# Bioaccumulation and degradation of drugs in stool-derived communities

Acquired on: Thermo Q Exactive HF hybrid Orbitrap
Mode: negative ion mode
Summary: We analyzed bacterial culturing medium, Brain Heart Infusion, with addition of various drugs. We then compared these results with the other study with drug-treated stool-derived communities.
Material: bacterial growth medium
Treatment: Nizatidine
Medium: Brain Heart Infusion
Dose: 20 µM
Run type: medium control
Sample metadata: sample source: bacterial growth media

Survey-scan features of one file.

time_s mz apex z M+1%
55 219.077 7.0e5 - -
55 271.095 6.6e5 - -
55 60.280 6.3e5 - -
55 60.279 6.1e5 - -
55 242.117 4.8e5 - -
55 514.231 4.2e5 1 36
55 181.098 4.2e5 - -
55 301.083 3.8e5 - -
55 198.023 3.7e5 - -
55 79.956 3.3e5 - -
55 273.092 3.2e5 - -
55 119.034 2.9e5 - -
55 127.039 2.8e5 - -
55 152.035 2.6e5 - -
55 279.018 2.1e5 - -
55 596.331 1.8e5 - -
55 138.986 1.8e5 - -
55 169.014 1.7e5 - -
55 173.002 1.6e5 - -
55 279.093 1.6e5 - -
55 287.032 1.6e5 - -
55 238.049 1.5e5 - -
55 364.165 1.4e5 - -
56 61.987 1.5e6 - -
56 186.040 1.3e6 - -
56 190.076 1.1e6 - -
56 331.115 1.1e6 - -
56 91.028 7.6e5 - -
56 287.125 7.0e5 - -
56 277.096 5.0e5 - -
56 247.099 4.9e5 - -
56 80.964 4.8e5 - -
56 269.114 4.2e5 - -
56 171.946 3.6e5 - -
56 127.000 3.0e5 - -
56 172.007 2.5e5 - -
56 477.246 2.5e5 - -
56 274.130 2.1e5 - -
56 271.166 2.1e5 - -
56 306.110 1.9e5 - -
56 147.012 1.8e5 - -
56 256.119 1.8e5 - -
56 206.013 1.7e5 - -
56 260.060 1.7e5 - -
56 242.050 1.6e5 - -
56 183.077 1.6e5 - -
56 124.027 1.3e5 - -
56 172.061 1.4e6 - -
56 505.230 8.5e5 1 29
56 128.071 4.2e5 - -
56 204.087 2.8e5 - -
56 362.136 2.7e5 - -
56 299.080 2.7e5 - -
56 298.177 2.2e5 - -
56 170.082 2.2e5 - -
56 116.920 2.1e5 - -
56 331.151 1.4e6 1 17
56 181.050 1.3e6 1 11
56 245.984 6.6e5 - -
56 316.151 5.0e5 - -
56 385.071 3.9e5 - -
56 223.020 3.6e5 - -
56 182.118 3.4e5 - -
56 386.157 3.0e5 - -
56 92.995 2.9e5 - -
56 264.037 2.8e5 - -
56 201.088 2.7e5 - -
56 444.199 1.9e5 - -
56 453.272 1.8e5 - -
56 288.072 1.5e5 - -
57 208.992 1.5e6 - -
57 115.020 1.3e6 - -
57 353.135 1.2e6 - -
57 330.167 1.1e6 - -
57 460.230 8.3e5 - -
57 156.030 6.3e5 - -
57 99.008 5.6e5 - -
57 157.011 5.1e5 - -
57 211.008 3.7e5 - -
57 276.055 3.4e5 - -
57 159.007 3.2e5 - -
57 79.956 3.2e5 - -
57 229.952 3.1e5 - -
57 392.177 2.5e5 - -
57 161.026 2.2e5 - -
57 181.017 1.9e5 - -
57 201.038 1.2e6 - -
57 232.975 1.2e6 - -
57 160.061 7.0e5 - -
57 363.141 5.1e5 - -
57 415.220 4.8e5 - -
57 206.945 3.9e5 - -
57 207.001 3.6e5 - -
57 350.136 3.1e5 - -
57 323.007 3.0e5 - -
57 177.041 2.2e5 - -
58 254.080 1.0e6 - -
58 366.177 9.5e5 - -
58 94.994 7.8e5 - -
58 308.135 7.0e5 - -
58 89.260 6.7e5 - -
58 88.788 6.2e5 - -
58 159.029 4.7e5 - -
58 71.013 4.1e5 - -
58 278.981 3.4e5 - -
58 173.045 1.4e6 - -
58 179.056 1.3e6 - -
58 316.121 1.2e6 - -
58 87.008 1.0e6 - -
58 281.099 9.2e5 - -
58 332.096 7.2e5 - -
58 290.034 7.0e5 - -
58 302.065 5.2e5 - -
58 99.925 4.4e5 - -
58 390.180 4.3e5 - -
58 231.967 4.1e5 - -
58 114.024 3.7e5 - -
58 146.082 3.5e5 - -
58 259.001 3.3e5 - -
58 145.033 2.9e5 - -
58 217.012 2.8e5 - -
58 191.014 2.6e5 - -
58 269.034 2.3e5 - -
59 256.077 4.1e5 - -
59 358.112 3.3e5 - -
59 226.108 3.3e5 - -
59 391.172 1.8e5 - -
59 229.033 8.2e5 - -
59 241.974 2.9e5 - -
59 112.962 2.9e5 - -
59 260.970 1.1e6 - -
59 144.991 8.2e5 - -
59 263.125 7.2e5 - -
59 176.997 6.6e5 - -
59 244.968 4.7e5 - -
59 152.986 4.2e5 - -
59 341.088 4.0e5 - -
59 265.093 3.2e5 - -
59 72.992 3.1e5 - -
59 258.008 2.3e5 - -
60 354.204 1.5e6 1 15
60 98.024 9.1e5 - -
60 135.026 5.1e5 - -
60 232.028 3.6e5 - -
60 410.249 3.5e5 - -
60 209.004 3.2e5 - -
60 547.299 2.5e5 - -
60 392.204 8.0e5 - -
60 257.947 5.8e5 - -
60 165.022 5.4e5 - -
60 174.096 4.0e5 - -
60 112.982 3.6e5 - -
60 260.023 3.5e5 - -
60 128.996 2.9e5 - -
61 220.065 6.4e5 - -
61 122.975 3.6e5 - -
61 269.034 3.4e5 - -
61 395.149 2.8e5 - -
61 131.090 6.4e5 - -
61 345.094 4.9e5 - -
61 345.039 2.9e5 - -
61 116.664 1.2e6 - -
61 472.230 5.3e5 - -
61 273.002 4.7e5 - -
61 100.003 2.8e5 - -
61 298.177 2.6e5 - -
62 347.194 9.3e5 - -
62 128.931 6.8e5 - -
62 313.102 3.0e5 - -
62 235.046 5.3e5 - -
62 209.069 4.4e5 - -
62 502.288 3.1e5 - -
62 112.963 2.8e5 - -
62 412.122 2.5e5 - -
62 263.044 2.1e5 - -
63 216.944 1.4e6 - -
63 117.375 1.1e6 - -
63 231.012 7.9e5 - -
63 118.045 6.1e5 - -
63 271.963 5.2e5 - -
63 350.139 3.3e5 - -
63 226.995 3.1e5 - -
63 236.089 3.0e5 - -
63 409.246 1.1e6 - -
63 152.035 6.0e5 - -
63 273.073 4.2e5 - -
63 241.010 4.1e5 - -
63 120.026 3.4e5 - -
63 446.215 3.3e5 - -
63 449.204 3.2e5 - -
63 426.244 3.0e5 - -
63 227.067 2.2e5 - -
64 365.097 3.4e5 - -
64 233.084 1.9e5 - -
64 388.188 1.8e5 - -
64 399.189 1.0e6 1 25
64 240.017 1.8e5 - -
65 212.104 7.2e5 - -
65 291.008 2.6e5 - -
65 179.997 2.5e5 - -
65 433.176 2.2e5 - -
65 244.076 1.4e6 - -
65 425.241 1.4e6 - -
65 343.151 1.3e6 1 19
65 226.072 9.8e5 1 14
65 501.200 4.2e5 - -
65 165.066 4.0e5 - -
65 397.033 2.9e5 - -
65 315.120 2.7e5 - -
65 153.066 2.5e5 - -
65 261.065 2.1e5 - -
65 249.019 1.6e5 - -
65 215.103 5.4e5 - -
65 470.172 4.1e5 - -
65 535.187 2.8e5 - -
65 507.154 2.2e5 - -
65 566.283 2.1e5 - -
65 438.200 1.9e5 - -
65 214.072 1.8e5 - -
65 95.024 1.4e5 - -
65 261.080 1.3e5 - -
65 138.019 1.3e5 - -
65 319.002 1.3e5 - -
66 181.098 7.7e5 - -
66 473.166 3.1e5 - -
66 293.076 2.8e5 - -
66 216.088 2.6e5 - -
66 146.027 2.0e5 - -
66 243.044 1.8e5 - -
66 125.035 1.6e5 - -
66 78.967 1.4e5 - -
66 64.770 1.3e5 - -
66 226.085 5.2e5 - -
66 325.013 3.4e5 - -
66 320.099 2.7e5 - -
66 272.162 1.7e5 - -
66 290.082 1.5e5 - -
66 131.071 1.3e5 - -
67 519.159 8.6e5 1 25
67 283.130 2.4e5 - -
67 295.053 2.0e5 - -
67 428.167 2.0e5 - -
67 401.205 1.8e5 - -
67 239.024 1.8e5 - -
67 504.160 1.8e5 - -
67 439.256 1.5e5 - -
67 367.112 1.4e5 - -
67 148.062 8.2e5 - -
67 475.181 2.0e5 - -
67 111.008 1.7e5 - -
67 181.071 1.5e5 - -
67 487.187 1.3e6 1 31
67 509.169 1.4e5 - -
67 105.018 1.4e5 - -
68 147.029 1.4e6 - -
68 167.082 2.3e5 - -
68 232.932 1.8e5 - -
68 350.148 1.4e5 - -
68 455.215 1.3e6 1 26
68 89.039 9.6e5 - -
68 327.029 2.8e5 - -
68 228.100 2.7e5 - -
68 317.136 2.3e5 - -
68 238.049 2.2e5 - -
68 263.080 2.2e5 - -
68 500.216 1.8e5 - -
68 472.188 1.4e5 - -
68 189.059 1.3e5 - -
69 202.108 7.5e5 - -
69 186.077 2.6e5 - -
69 568.300 1.7e5 - -
69 143.034 1.5e5 - -
69 168.066 1.0e6 - -
69 101.024 6.7e5 - -
69 203.997 4.5e5 - -
69 89.027 3.2e5 - -
69 248.078 2.3e5 - -
70 174.077 1.3e6 1 10
70 227.043 4.3e5 - -
70 115.020 4.0e5 - -
70 227.163 2.7e5 - -
70 316.065 2.5e5 - -
70 196.072 2.2e5 - -
70 89.021 1.7e5 - -
70 424.150 1.5e5 - -
70 265.068 1.4e5 - -
70 138.055 1.3e5 - -
70 182.093 3.3e5 - -
70 502.231 2.2e5 1 40
70 378.162 1.7e5 - -
70 175.061 6.1e5 - -
70 230.067 4.8e5 - -
70 117.043 3.5e5 - -
70 454.181 2.1e5 - -
70 201.051 1.8e5 - -
70 256.119 1.6e5 - -
70 126.055 1.5e5 - -
70 362.111 1.3e5 - -
71 179.038 2.9e5 - -
71 157.011 2.0e5 - -
71 296.125 1.9e5 - -
71 169.061 1.5e5 - -
71 376.165 4.9e5 1 30
71 403.184 2.1e5 - -
72 211.072 1.3e6 - -
72 335.092 2.7e5 - -
72 326.111 1.6e5 - -
72 171.946 4.0e5 - -
72 310.097 3.0e5 - -
72 164.035 1.5e5 - -
72 389.147 1.4e5 - -
73 80.916 1.0e6 - -
73 78.918 9.5e5 - -
73 258.092 3.2e5 - -
73 300.119 2.1e5 - -
73 130.050 1.4e6 - -
73 213.124 7.1e5 - -
73 239.077 1.7e5 - -
74 115.920 1.0e6 - -
74 113.024 2.9e5 - -
74 364.152 1.8e5 - -
74 319.945 1.6e5 - -
74 229.083 1.4e5 - -
74 204.041 1.1e6 1 11
74 345.121 5.2e5 - -
74 356.044 2.0e5 - -
74 140.985 2.0e5 - -
74 317.948 1.7e5 - -
74 230.970 1.4e5 - -
75 320.125 5.8e5 - -
75 149.045 5.6e5 - -
75 226.120 4.6e5 - -
75 195.051 3.2e5 - -
75 131.034 2.5e5 - -
75 71.013 1.9e5 - -
75 299.115 1.3e6 - -
75 102.055 7.0e5 - -
75 89.040 3.2e5 - -
75 354.046 2.3e5 - -
75 206.013 2.1e5 - -
75 381.039 4.9e5 1 17
75 61.987 4.8e5 - -
75 228.971 1.7e5 - -
76 333.083 1.6e5 - -
77 527.227 2.0e5 1 26
77 379.041 5.1e5 - -
77 130.077 4.6e5 - -
77 226.986 3.5e5 - -
77 224.988 3.4e5 - -
77 373.173 3.1e5 - -
77 309.028 2.7e5 - -
77 270.073 1.4e5 - -
77 457.173 1.4e5 - -
78 229.119 6.1e5 - -
78 257.114 5.8e5 1 14
78 183.113 5.6e5 1 13
78 311.044 2.7e5 - -
78 259.055 1.7e5 - -
78 130.024 4.8e5 - -
78 341.192 4.0e5 - -
78 307.030 3.1e5 - -
78 89.009 3.0e5 - -
78 309.046 2.8e5 - -
78 116.996 1.9e5 - -
78 321.071 1.9e5 - -
78 339.120 1.7e5 - -
78 450.188 1.7e5 - -
78 367.004 1.4e5 - -
78 287.004 7.4e5 1 12
78 435.188 3.8e5 1 26
78 227.169 2.5e5 - -
78 227.044 2.1e5 - -
78 276.120 2.1e5 - -
78 113.008 1.7e5 - -
79 100.933 1.0e6 - -
79 289.002 8.5e5 - -
79 61.987 6.3e5 - -
79 250.739 3.2e5 - -
79 227.038 2.2e5 - -
79 239.140 1.7e5 - -
79 301.769 1.4e5 - -
79 177.040 6.4e5 - -
79 198.038 1.9e5 - -
79 248.741 1.8e5 - -
79 338.136 1.8e5 - -
79 206.789 1.8e5 - -
79 444.182 1.6e5 - -
79 471.246 1.3e5 - -
80 314.172 6.6e5 - -
80 380.146 5.0e5 1 26
80 358.162 3.4e5 - -
80 335.110 2.4e5 - -
80 261.109 1.9e5 - -
80 257.024 1.7e5 - -
80 215.067 1.6e5 - -
80 287.705 1.5e5 - -
80 275.981 1.5e5 - -
80 193.017 1.4e5 - -
80 298.684 1.4e5 - -
80 229.976 1.4e5 - -
